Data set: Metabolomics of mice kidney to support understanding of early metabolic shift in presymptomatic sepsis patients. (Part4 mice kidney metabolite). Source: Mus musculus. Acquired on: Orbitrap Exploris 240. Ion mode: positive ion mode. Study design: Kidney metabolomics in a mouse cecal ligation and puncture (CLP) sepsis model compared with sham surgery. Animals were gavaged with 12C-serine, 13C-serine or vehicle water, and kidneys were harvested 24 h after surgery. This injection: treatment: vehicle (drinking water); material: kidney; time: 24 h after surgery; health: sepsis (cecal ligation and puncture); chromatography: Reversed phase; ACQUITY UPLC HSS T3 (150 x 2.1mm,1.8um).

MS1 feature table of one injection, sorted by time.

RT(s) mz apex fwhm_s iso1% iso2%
119 276.167 2.0e6 3 11 -
119 212.113 8.8e5 4 7 -
119 263.124 3.4e5 4 9 -
119 203.103 3.4e5 13 10 -
119 217.068 1.3e6 4 7 -
120 272.172 1.6e6 4 11 -
121 146.027 1.4e6 2 5 4
121 130.086 5.2e5 4 7 -
121 516.132 3.3e5 4 20 9
121 259.092 4.6e5 3 11 -
122 360.142 4.6e5 4 16 -
122 388.231 3.4e5 4 14 -
124 89.964 4.9e5 5 - -
124 144.065 2.1e6 4 7 -
124 262.176 9.2e5 4 11 -
125 232.166 1.5e6 5 11 -
126 190.964 8.9e5 4 4 -
126 189.073 3.5e5 8 7 -
128 361.219 5.8e5 3 16 -
128 264.101 4.8e5 3 - -
129 161.130 3.7e5 4 - -
129 146.118 3.6e5 5 - -
130 230.113 7.7e5 4 6 -
130 104.107 5.0e5 3 - -
131 189.123 2.4e6 5 9 -
131 117.959 1.3e6 18 - -
133 104.107 4.3e5 8 - -
133 72.081 3.4e5 7 - -
136 256.082 1.0e6 4 12 -
136 124.039 5.8e5 4 8 -
138 158.118 1.2e6 4 10 -
138 89.964 6.0e5 11 2 -
139 117.959 1.3e6 4 - -
140 249.983 6.2e5 4 7 9
140 102.055 5.5e5 3 - -
140 555.999 3.6e5 3 44 35
141 353.029 1.1e6 3 13 16
141 352.021 4.0e5 3 - -
141 278.153 4.0e5 3 14 -
144 237.090 3.5e5 4 9 4
147 117.959 1.4e6 13 - -
147 250.128 1.2e6 8 11 1
147 118.086 1.1e6 47 - -
147 232.118 5.9e5 8 12 -
148 145.049 8.8e5 4 6 -
149 85.028 8.0e5 3 3 -
149 80.050 3.9e5 3 - -
150 161.092 2.2e6 4 7 -
150 260.197 1.5e6 5 13 -
151 113.034 6.3e5 4 4 4
154 276.167 3.4e5 4 11 -
156 117.959 1.3e6 12 - -
156 191.103 8.6e5 4 7 -
156 120.065 3.7e5 4 - -
157 218.113 8.5e5 5 10 -
157 200.103 7.4e5 4 9 -
157 201.087 6.4e5 5 10 -
158 131.053 1.3e6 5 1 10
158 259.092 8.8e5 3 11 -
158 152.032 5.3e5 4 6 -
158 286.140 1.0e6 6 14 -
161 306.159 9.4e5 5 11 4
163 304.162 4.6e5 5 10 -
166 89.964 6.2e5 19 3 -
167 269.161 2.4e6 4 13 1
169 309.138 1.0e6 6 14 5
169 188.074 5.9e5 5 9 4
170 117.959 1.3e6 7 - -
170 146.092 9.8e5 4 5 -
172 150.076 2.4e6 5 6 1
172 115.039 9.6e5 4 6 -
172 85.028 7.2e5 5 3 -
172 73.028 5.0e5 5 4 -
172 182.102 3.9e5 5 9 -
173 248.124 3.6e5 7 10 -
177 239.103 3.8e5 5 11 -
177 310.176 3.7e5 5 18 -
181 117.959 1.4e6 9 - -
181 80.049 4.3e5 34 - -
181 166.086 4.1e5 4 - -
185 72.081 7.9e5 4 4 -
187 204.087 5.9e5 5 7 -
187 80.049 4.6e5 4 - -
191 212.113 7.7e5 5 8 -
191 163.060 5.2e5 5 7 -
191 217.068 4.9e5 5 9 -
196 306.159 7.0e5 5 10 5
197 117.959 1.4e6 7 - -
197 89.964 7.6e5 29 - -
199 191.103 7.1e5 5 8 -
201 117.959 1.4e6 8 - -
201 112.050 1.1e6 5 4 -
201 278.117 6.7e5 5 11 4
201 244.093 6.0e5 5 11 -
203 251.106 7.8e5 5 9 4
209 389.214 5.0e5 5 16 2
209 246.145 8.8e5 5 11 -
210 117.959 1.4e6 7 - -
212 201.087 4.5e5 5 11 -
213 175.108 1.2e6 5 8 -
213 72.081 4.0e5 5 4 -
213 205.118 3.4e5 4 11 -
215 107.070 3.7e5 6 5 -
215 117.959 1.4e6 3 - -
217 135.969 4.2e5 70 - -
221 136.062 2.1e6 5 5 -
222 317.193 3.9e5 6 13 -
227 208.653 6.7e5 5 21 -
227 246.145 2.3e6 6 11 1
227 117.959 1.4e6 10 - -
228 416.298 3.8e5 6 20 -
230 232.027 8.1e5 5 8 8
230 69.070 6.3e5 3 6 -
230 448.210 4.2e5 3 20 -
230 447.203 4.2e5 5 - -
230 317.116 4.1e5 3 13 14
232 69.070 5.3e5 4 - -
233 247.140 5.0e5 5 10 -
234 116.107 6.0e5 7 - -
234 218.139 2.1e6 5 10 1
234 118.086 9.1e5 6 - -
238 232.129 3.5e5 6 11 5
238 89.964 6.5e5 5 - -
240 290.182 4.0e5 6 11 -
242 242.089 6.1e5 5 8 8
242 189.123 1.8e6 5 10 -
242 95.153 1.3e6 5 5 2
243 191.103 4.7e5 5 8 -
245 260.172 2.4e6 6 10 1
247 150.055 1.9e6 6 9 -
247 168.065 1.9e6 6 9 -
247 118.086 1.1e6 14 - -
247 89.964 6.4e5 8 - -
247 69.045 5.1e5 102 4 -
248 117.959 1.4e6 24 - -
250 80.049 8.3e5 63 - -
250 384.188 4.1e5 5 19 -
251 345.225 1.0e6 5 16 -
251 763.312 4.9e5 5 - -
251 474.667 3.7e5 4 81 -
252 232.027 1.7e6 6 7 9
252 448.210 1.5e6 4 20 6
252 317.116 1.3e6 5 15 21
252 447.202 9.0e5 5 - -
252 363.121 7.2e5 5 14 -
252 578.298 6.7e5 5 34 5
252 894.406 4.8e5 4 48 22
252 502.130 4.5e5 5 40 -
252 317.182 4.3e5 5 16 -
252 764.318 4.1e5 5 31 20
252 154.084 3.9e5 5 - -
254 221.095 7.4e5 5 9 -
254 237.090 5.1e5 5 - -
254 222.112 1.5e6 10 13 -
254 367.144 5.5e5 3 17 -
254 143.081 5.0e5 3 - -
255 343.161 6.1e5 5 15 -
255 90.055 3.4e5 2 - -
256 268.140 2.1e6 3 12 -
256 355.173 5.4e5 3 14 -
257 138.043 1.4e6 4 5 -
257 90.055 9.2e5 3 - -
257 208.640 9.2e5 3 16 -
257 175.002 8.9e5 5 6 10
257 118.086 8.1e5 5 - -
257 236.971 6.4e5 3 - -
257 132.065 4.3e5 4 - -
257 373.009 3.3e5 3 - -
258 80.049 2.2e6 21 - -
258 522.327 1.1e6 3 63 -
258 331.209 5.8e5 3 - -
258 232.129 1.9e6 3 10 -
258 69.045 3.6e5 5 - -
259 255.481 6.5e5 3 38 -
260 117.959 1.2e6 71 5 -
260 243.145 6.9e5 3 - -
260 89.964 4.2e5 34 - -
260 335.006 3.8e5 4 10 46
260 118.086 9.6e5 5 - -
260 181.026 3.4e5 3 - -
261 287.687 5.4e5 3 - -
261 69.045 4.3e5 4 - -
262 345.250 5.3e5 4 20 -
262 146.118 3.9e5 9 8 -
263 139.050 6.3e5 3 - -
263 167.091 4.4e5 7 7 -
263 152.107 4.1e5 8 10 -
263 121.040 3.7e5 3 - -
263 226.082 1.5e6 3 - -
263 112.051 1.2e6 3 - -
263 189.073 6.7e5 12 8 -
263 200.128 5.6e5 3 - -
263 206.048 4.3e5 4 - -
264 403.230 2.2e6 3 16 -
264 347.664 1.3e6 3 46 -
264 264.101 1.0e6 3 - -
264 228.134 1.0e6 3 11 -
264 229.118 8.8e5 3 9 -
264 445.720 5.8e5 3 60 -
264 201.123 5.7e5 3 - -
264 347.229 4.9e5 3 12 -
264 355.173 4.8e5 3 - -
264 329.722 3.8e5 3 - -
265 123.044 2.0e6 3 7 -
265 147.044 1.5e6 3 8 -
265 318.120 1.5e6 3 17 4
265 269.113 1.4e6 3 13 -
265 217.118 1.1e6 4 14 -
265 119.049 9.2e5 3 - -
265 282.006 7.7e5 3 12 9
265 404.250 6.5e5 3 - -
265 204.063 6.2e5 3 10 -
265 227.103 5.9e5 6 11 -
265 241.116 4.7e5 3 - -
265 361.183 4.6e5 3 - -
265 424.219 3.5e5 2 - -
265 363.155 3.5e5 3 - -
265 319.161 7.0e5 3 - -
265 289.151 5.5e5 3 - -
265 387.217 3.3e5 2 - -
266 205.118 1.5e6 3 - -
266 390.235 7.8e5 3 - -
266 187.108 7.8e5 3 - -
266 372.213 4.4e5 3 - -
266 134.081 3.5e5 3 - -
266 388.255 3.4e5 3 - -
267 207.080 1.5e6 3 8 4
267 230.125 3.5e5 2 - -
267 104.053 1.2e6 4 - -
267 233.113 9.0e5 3 9 -
267 258.181 8.6e5 3 - -
267 244.171 4.5e5 3 - -
268 202.119 1.7e6 4 9 -
268 310.176 1.4e6 4 18 -
268 508.796 1.3e6 2 53 -
268 118.086 9.7e5 10 - -
268 318.177 6.7e5 4 - -
268 290.182 5.7e5 2 - -
269 258.108 1.2e6 3 - -
269 126.066 8.4e5 3 - -
269 204.087 4.8e5 3 - -
269 354.115 3.7e5 3 - -
269 236.113 3.7e5 3 - -
269 260.197 8.3e5 4 11 -
269 69.045 4.6e5 8 - -
269 301.151 4.5e5 5 - -
269 421.775 4.2e5 2 35 -
269 230.113 3.8e5 3 - -
269 407.208 3.5e5 3 - -
269 74.060 3.3e5 16 - -
270 281.519 6.9e5 3 - -
271 279.101 1.1e6 3 10 -
271 331.234 8.9e5 3 - -
272 505.262 8.2e5 3 55 -
272 289.151 7.4e5 3 - -
272 354.213 4.2e5 3 - -
272 261.144 1.7e6 3 - -
272 204.134 9.0e5 2 - -
272 326.182 7.8e5 3 - -
272 389.240 4.0e5 3 - -
272 458.236 3.4e5 4 26 -
273 276.101 1.7e6 4 - -
273 431.261 4.7e5 3 17 -
273 333.150 3.7e5 3 23 -
273 446.261 3.7e5 3 - -
273 253.149 3.5e5 3 - -
273 319.161 3.4e5 5 - -
274 576.323 2.3e6 3 58 -
274 402.524 1.1e6 3 55 -
274 288.665 1.0e6 3 - -
274 288.916 6.0e5 2 - -
274 175.023 4.7e5 3 - -
274 340.198 3.8e5 2 - -
274 251.106 3.3e5 3 - -
274 262.140 1.1e6 5 11 -
274 344.709 1.1e6 3 - -
276 310.140 2.3e6 3 13 -
276 104.071 2.0e6 3 - -
276 381.230 1.7e6 3 38 -
276 229.118 1.4e6 3 9 -
276 344.147 1.3e6 3 15 -
276 383.229 6.4e5 3 - -
276 347.229 6.3e5 3 - -
276 297.108 6.0e5 3 - -
276 254.489 6.0e5 3 - -
276 266.139 5.8e5 3 - -
276 508.299 5.7e5 3 42 -
276 437.741 5.6e5 3 - -
276 197.090 4.2e5 3 - -
276 287.682 3.7e5 3 - -
276 282.143 3.6e5 3 - -
276 346.172 3.5e5 3 - -
276 468.220 1.8e6 3 22 -
276 283.129 1.7e6 3 14 -
276 245.077 9.0e5 3 - -
276 374.240 5.6e5 3 - -
276 255.132 4.2e5 3 - -
277 217.118 1.1e6 3 - -
277 402.246 5.6e5 2 17 -
277 410.234 5.4e5 3 67 -
277 400.735 3.6e5 2 - -
278 422.256 1.7e6 3 43 -
278 150.058 8.0e5 3 7 -
278 464.801 6.1e5 2 54 -
278 499.235 6.0e5 3 59 -
278 90.055 4.3e5 3 - -
278 222.656 1.6e6 3 18 -
278 390.704 1.1e6 3 40 -
278 407.178 8.8e5 3 15 -
278 388.231 4.1e5 3 - -
279 278.117 2.2e6 3 11 -
279 232.129 2.0e6 3 9 4
279 214.119 1.6e6 3 - -
279 215.103 1.4e6 3 10 -
279 373.220 5.8e5 3 - -
279 391.699 4.2e5 2 - -
279 261.090 3.5e5 3 - -
279 244.171 3.4e5 3 - -
280 287.669 1.2e6 3 25 -
280 319.696 5.5e5 2 - -
280 248.653 4.1e5 3 - -
280 259.104 3.7e5 3 - -
280 373.256 2.2e6 3 15 -
280 282.142 1.1e6 3 - -
280 112.050 9.9e5 3 - -
280 388.256 9.5e5 3 18 -
280 312.701 5.6e5 2 32 -
280 196.181 4.4e5 3 - -
281 452.728 1.9e6 3 40 -
281 586.849 6.4e5 3 64 -
281 235.129 5.3e5 3 - -
281 147.076 4.6e5 3 - -
281 391.568 3.6e5 3 - -
282 354.202 1.9e6 2 - -
282 327.682 9.6e5 3 - -
282 237.163 8.6e5 3 - -
282 144.066 7.6e5 3 - -
282 233.113 5.9e5 3 - -
282 316.162 5.2e5 3 - -
282 255.095 5.2e5 3 - -
282 631.316 3.3e5 3 - -
282 258.156 8.4e5 3 24 -
282 303.166 8.4e5 3 - -
282 222.656 8.1e5 3 - -
282 265.085 3.5e5 3 - -
283 124.052 1.9e6 3 - -
283 80.049 1.1e6 38 - -
283 347.028 5.8e5 3 - -
283 307.025 5.6e5 3 - -
283 357.250 3.7e5 3 - -
284 345.028 5.6e5 3 - -
284 90.055 4.1e5 5 - -
284 322.222 3.3e5 3 - -
284 185.165 1.4e6 3 10 -
284 384.188 8.4e5 3 - -
284 279.137 4.1e5 5 15 -
285 86.096 2.1e6 3 - -
285 251.106 1.3e6 3 8 -
285 374.240 1.2e6 3 - -
285 416.262 7.7e5 3 - -
285 255.132 7.2e5 2 - -
285 258.174 6.5e5 3 27 -
285 402.246 5.3e5 3 - -
285 272.160 4.4e5 3 25 -
285 245.113 3.9e5 3 - -
286 318.166 5.3e5 4 - -
286 287.687 5.2e5 3 28 -
286 375.188 4.6e5 5 17 -
286 386.251 4.5e5 2 - -
286 519.260 4.1e5 3 - -
286 330.166 3.5e5 3 - -
286 373.232 4.7e5 3 - -
287 218.139 1.5e6 3 8 -
287 377.197 1.0e6 3 - -
287 286.187 9.4e5 3 15 16
288 264.144 1.4e6 5 14 -
288 233.113 1.0e6 3 9 -
288 301.187 1.0e6 3 29 -
288 166.072 7.5e5 3 - -
288 427.230 7.1e5 3 - -
288 269.150 5.0e5 2 - -
288 532.309 4.7e5 3 - -
288 246.134 4.4e5 6 13 -
288 187.108 3.3e5 3 - -
289 276.155 1.8e6 4 19 -
289 488.265 1.6e6 3 47 -
289 112.050 1.4e6 3 - -
289 339.059 1.0e6 3 - -
289 388.173 9.3e5 3 - -
289 359.240 9.2e5 3 - -
289 340.198 7.6e5 4 19 -
289 322.080 7.0e5 3 - -
289 313.175 4.4e5 2 - -
289 278.676 4.1e5 3 - -
289 348.177 3.3e5 4 - -
289 407.207 1.0e6 3 - -
289 637.347 6.2e5 3 62 -
289 377.222 4.8e5 3 - -
289 72.044 4.6e5 3 - -
289 250.153 4.4e5 2 - -
